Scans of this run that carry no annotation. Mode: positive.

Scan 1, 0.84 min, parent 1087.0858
120.0828 17
159.9717 11
166.0855 11
268.1062 10
299.1326 8
466.2763 8
522.2812 9
753.2479 8
922.0134 100
923.0024 29

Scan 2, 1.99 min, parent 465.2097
134.0686 13
146.0606 24
170.0654 14
173.1369 12
188.0390 12
188.0701 100
197.1299 17
205.0973 30
374.1333 11
419.2292 12

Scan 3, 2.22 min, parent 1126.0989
86.1012 16
188.0714 59
205.0944 100
206.1020 21
227.0850 16
316.1287 15
466.0364 15
596.7086 15
854.9290 19
994.5948 19

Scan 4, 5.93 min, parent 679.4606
50.0006 12
202.0996 14
226.1080 14
313.1671 12
377.6523 12
391.1922 13
397.1399 12
517.0029 12
527.1774 13
679.4612 100

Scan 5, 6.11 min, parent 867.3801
437.1939 15
438.1916 4
453.1669 100
453.2494 2
454.1694 30
454.2459 2
455.1692 12

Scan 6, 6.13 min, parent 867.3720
437.1924 16
438.1952 4
453.1666 100
454.1711 28
455.1680 10
456.1747 4

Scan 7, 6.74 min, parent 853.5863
117.0888 15
136.0135 15
175.1346 20
250.8998 14
378.9865 16
568.0712 13
577.5151 14
606.0646 15
849.6260 14
853.5871 100

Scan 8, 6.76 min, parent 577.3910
67.9484 11
115.0745 10
285.9989 11
297.1508 11
331.2246 12
391.1688 10
394.8575 10
429.9844 12
462.1912 10
577.3911 100

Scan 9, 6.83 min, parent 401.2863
98.1065 6
131.1180 7
202.1048 6
222.9504 6
228.9776 6
229.9744 6
288.8397 6
296.2939 13
297.3135 6
401.2851 100

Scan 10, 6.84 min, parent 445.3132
87.0427 14
113.0680 14
134.9446 15
140.0658 18
149.0188 18
151.0728 13
282.0087 14
337.2098 14
341.1565 13
445.3146 100

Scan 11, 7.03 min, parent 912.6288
117.0878 62
341.1862 31
504.2236 31
510.9191 33
613.3635 28
780.3430 27
784.9812 28
825.2807 28
854.4014 28
912.6284 100

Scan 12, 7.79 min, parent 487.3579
90.9791 13
98.9747 10
151.1509 12
275.1998 13
318.0971 10
321.3994 11
356.9698 9
371.2470 10
453.0476 9
487.3621 100

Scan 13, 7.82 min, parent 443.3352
112.9897 13
137.8933 15
140.0869 13
165.1268 12
180.9619 12
213.1117 13
340.3417 15
370.1180 12
417.2676 13
443.3302 100

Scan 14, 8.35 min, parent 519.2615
200.9683 9
251.0432 14
303.9838 11
307.1100 11
363.1738 24
395.1819 11
431.3917 10
463.3592 10
516.3522 10
519.2615 100

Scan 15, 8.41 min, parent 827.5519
140.0730 16
165.1091 13
188.0963 13
234.0940 22
329.1655 14
353.2632 19
391.3102 13
497.2809 100
498.2860 60
500.3607 14

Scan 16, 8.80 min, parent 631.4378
178.8955 10
255.1620 10
283.2631 9
293.1226 10
312.2987 9
467.1359 12
505.3441 10
629.3602 10
629.5030 9
631.4357 100

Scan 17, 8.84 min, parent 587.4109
226.9635 7
284.2597 7
285.2647 7
286.8369 7
312.2704 8
326.8897 7
333.2823 7
379.3227 7
527.0173 6
587.4119 100

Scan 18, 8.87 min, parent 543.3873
95.0841 6
102.0921 7
135.0024 7
145.0836 7
211.1980 6
256.2629 7
405.2426 7
466.7838 7
540.5356 6
543.3878 100

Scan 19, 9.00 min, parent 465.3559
169.9853 6
194.0787 5
198.9741 6
220.7597 7
240.2710 6
353.2769 6
354.2357 6
411.2358 5
418.2802 5
465.3532 100

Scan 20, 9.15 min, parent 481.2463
164.9326 14
184.8898 12
209.1312 13
219.0933 13
265.1426 29
275.0817 20
276.9105 12
293.0857 18
425.1826 19
481.2474 100

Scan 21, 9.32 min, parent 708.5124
184.0729 100
284.8142 11
408.4266 10
523.4780 11
551.3214 19
552.3286 19
607.3981 30
663.4540 16
664.4584 19
705.4408 11

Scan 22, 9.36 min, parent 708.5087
117.0898 21
146.9115 11
184.0726 100
190.9067 11
496.2849 13
551.3229 20
552.3281 17
593.4355 14
607.3906 23
608.4011 17

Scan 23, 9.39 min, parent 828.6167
45.0082 13
127.0392 14
145.0453 13
206.1048 13
234.0972 100
256.9561 24
311.2920 34
385.7498 13
542.2916 15
577.5090 13

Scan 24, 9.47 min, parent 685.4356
86.0959 3
87.0447 3
133.0785 3
135.1112 5
157.0887 3
228.1004 3
496.2607 2
552.3186 2
632.8851 3
685.4362 100

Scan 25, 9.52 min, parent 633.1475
149.1269 11
149.9339 11
188.8167 11
223.0662 10
357.0617 15
360.0340 13
371.1669 14
400.7251 10
631.3954 40
633.1512 100

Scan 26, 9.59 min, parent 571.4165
247.2156 4
283.2592 4
284.2971 5
311.2946 8
313.3282 4
403.1949 6
461.7412 4
505.4191 4
558.8583 5
571.4171 100

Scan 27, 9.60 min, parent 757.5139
184.0738 100
185.0806 22
186.1299 18
215.1436 17
233.1719 26
235.1579 16
287.1827 19
339.2895 22
751.1973 17
757.5226 42

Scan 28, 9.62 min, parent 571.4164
86.0938 5
97.1028 5
282.2955 6
283.2597 6
311.2946 8
347.0194 5
403.1934 5
473.2825 5
569.4570 5
571.4166 100

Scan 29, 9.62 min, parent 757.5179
117.0913 20
157.0996 17
175.1314 17
184.0734 100
215.1437 31
244.1672 17
602.2229 16
755.0554 16
755.5389 16
757.5287 28

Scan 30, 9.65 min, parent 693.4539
171.1354 9
227.1227 10
311.2917 15
329.2451 11
431.2634 13
474.9759 10
505.3559 12
691.3846 10
691.4488 28
693.4566 100

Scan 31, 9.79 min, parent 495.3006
184.8872 6
240.2742 6
251.1614 7
253.2102 7
357.1173 6
357.1436 10
363.6914 6
457.2730 9
493.2277 6
495.2992 100

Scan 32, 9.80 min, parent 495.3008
141.0159 12
161.0301 12
212.2310 9
256.8740 11
280.7722 9
362.1986 9
394.3882 9
448.3434 11
492.5042 11
495.2993 100

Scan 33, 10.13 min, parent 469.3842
111.0793 9
123.1153 10
201.0694 11
202.9001 10
205.1575 10
256.9116 13
301.9245 9
393.6928 14
428.2998 9
469.3863 100

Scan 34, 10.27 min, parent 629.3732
79.9083 8
99.0480 10
208.0779 10
363.1773 8
409.2663 8
443.3516 10
501.2457 8
559.3813 10
626.3996 8
629.3738 100

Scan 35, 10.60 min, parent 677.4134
164.9253 10
166.1146 10
176.0593 10
179.8382 13
272.9722 11
438.8012 10
520.5815 11
675.4197 100
675.5088 10
677.4089 51

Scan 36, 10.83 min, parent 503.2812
162.9980 13
175.0340 13
176.0647 19
228.7849 15
311.3084 17
437.2358 14
457.2758 22
501.3313 21
501.3854 14
503.2778 100

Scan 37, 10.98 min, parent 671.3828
81.0658 12
132.9845 11
313.1849 16
537.5298 11
564.2681 12
571.0220 11
646.4138 11
669.4286 11
669.4802 18
671.3865 100

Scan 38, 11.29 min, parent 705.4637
87.0469 21
229.1424 33
417.1037 20
645.3719 29
663.4755 23
664.9506 25
669.4539 22
671.3868 48
672.3874 22
703.4106 100

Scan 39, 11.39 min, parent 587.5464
86.0755 6
135.0078 7
140.0824 6
212.9784 6
213.0480 6
216.9236 6
265.1107 6
429.2878 6
585.4577 6
587.5486 100

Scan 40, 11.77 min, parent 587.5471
134.9993 14
362.1855 15
418.2469 19
419.2564 11
474.3124 89
475.3127 25
476.3152 17
530.3692 24
565.8738 16
587.5504 100

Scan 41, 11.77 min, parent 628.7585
215.1518 18
270.9770 19
273.1853 32
356.8046 16
418.2346 19
474.3167 30
530.3732 32
586.4348 100
587.4453 39
628.7669 22

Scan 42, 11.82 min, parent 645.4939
93.0693 10
312.0355 10
342.2040 11
360.3398 10
374.0495 10
608.4163 100
608.4823 18
609.4135 20
640.5443 10
643.3925 13

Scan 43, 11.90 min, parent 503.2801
135.0067 16
158.9674 17
162.0473 17
174.0441 18
215.9093 18
370.1480 18
371.1667 18
457.2762 20
501.3775 27
503.2831 100

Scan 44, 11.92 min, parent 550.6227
117.0702 11
176.0682 17
181.9792 13
243.8082 10
252.9877 11
270.9786 10
415.2106 11
506.9261 11
523.5809 11
550.6256 100

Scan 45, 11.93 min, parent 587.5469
135.0002 11
176.0616 10
176.0831 7
216.9218 7
278.2161 6
315.1828 7
392.3335 6
460.3297 7
474.3106 25
587.5483 100

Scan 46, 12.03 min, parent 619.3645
99.0775 12
134.9998 37
200.9506 15
210.0435 13
216.9259 13
313.1827 14
377.9683 13
615.5596 18
616.5773 14
619.3601 100

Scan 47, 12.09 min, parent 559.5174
135.0027 12
175.0376 13
176.0630 17
182.9690 10
226.9462 12
287.9863 10
351.1805 11
393.2954 12
557.4375 17
559.5173 100

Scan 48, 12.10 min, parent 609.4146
124.0858 11
135.0034 17
135.1182 10
270.9728 13
282.2865 11
343.0031 9
385.1614 9
443.2186 9
606.4120 9
609.4158 100

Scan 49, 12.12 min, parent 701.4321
115.0814 13
135.0041 28
226.9509 20
291.2214 16
336.9417 14
431.8930 14
698.9456 13
698.9930 28
699.5607 21
701.4377 100

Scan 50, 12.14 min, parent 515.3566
134.9994 16
143.0225 17
158.9615 23
176.0643 38
202.9941 15
247.0139 14
283.2625 25
284.2594 16
513.5084 17
515.3509 100

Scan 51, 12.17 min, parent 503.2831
90.9792 14
135.0029 15
176.0645 22
184.9848 13
230.1222 14
252.8753 16
457.2762 19
501.3195 16
501.3771 17
503.2833 100

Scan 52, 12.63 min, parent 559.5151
132.9845 17
134.0181 23
176.0639 21
216.9203 29
227.9562 15
297.8900 16
444.8727 16
457.2715 20
515.3187 30
559.5143 100

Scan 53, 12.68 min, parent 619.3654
101.0702 13
106.9614 15
135.0033 19
508.8267 13
523.1863 12
573.3545 23
615.5951 17
616.5828 26
617.5251 14
619.3640 100

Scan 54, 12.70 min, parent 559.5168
177.0708 14
198.9691 14
216.9221 19
226.9503 24
270.9720 24
298.0188 18
354.9821 12
401.0275 14
557.3862 18
559.5161 100

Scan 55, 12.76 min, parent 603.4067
124.0877 10
203.0502 10
329.2050 10
339.2865 12
537.3918 100
538.3918 36
539.3901 15
600.4684 10
601.4454 12
603.4119 52

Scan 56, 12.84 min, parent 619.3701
97.0994 14
198.9559 13
377.3059 13
445.2681 13
537.3910 14
541.4282 15
574.4250 15
616.5677 18
617.5374 13
619.3702 100

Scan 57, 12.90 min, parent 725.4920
87.0459 8
117.1139 5
191.1299 6
203.1302 5
241.9971 5
264.1931 5
685.4348 100
685.5593 5
686.4426 51
687.4518 10

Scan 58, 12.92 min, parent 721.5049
143.0202 12
201.1264 11
202.0098 11
203.1331 10
341.9550 10
436.0706 10
495.2586 17
537.3921 14
607.3821 26
685.4382 100

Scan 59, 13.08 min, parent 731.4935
135.0020 4
362.9269 4
663.4691 4
685.4362 5
686.4404 100
686.6265 3
687.4449 76
687.5546 4
688.4487 23
689.4478 4

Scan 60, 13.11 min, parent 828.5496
161.9498 13
164.1135 13
165.1142 36
165.1429 13
166.0978 100
169.1302 13
226.9486 17
234.0947 24
235.1057 14
383.2449 14

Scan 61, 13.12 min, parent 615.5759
89.0612 14
90.9718 12
106.9636 12
158.9630 12
176.0759 14
191.0251 13
218.9146 11
240.9680 12
340.9001 12
615.5801 100

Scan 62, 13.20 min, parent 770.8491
158.9610 20
195.0060 22
195.0317 12
226.9496 100
298.0202 19
362.9233 42
362.9734 20
430.9130 27
577.5148 14
578.5211 14

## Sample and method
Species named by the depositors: Homo sapiens
MS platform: maXis
Preparation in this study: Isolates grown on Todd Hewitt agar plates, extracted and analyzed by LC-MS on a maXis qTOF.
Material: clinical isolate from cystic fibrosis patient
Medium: Todd Hewitt agar
Project: CF Strains Todd Hewitt Agar
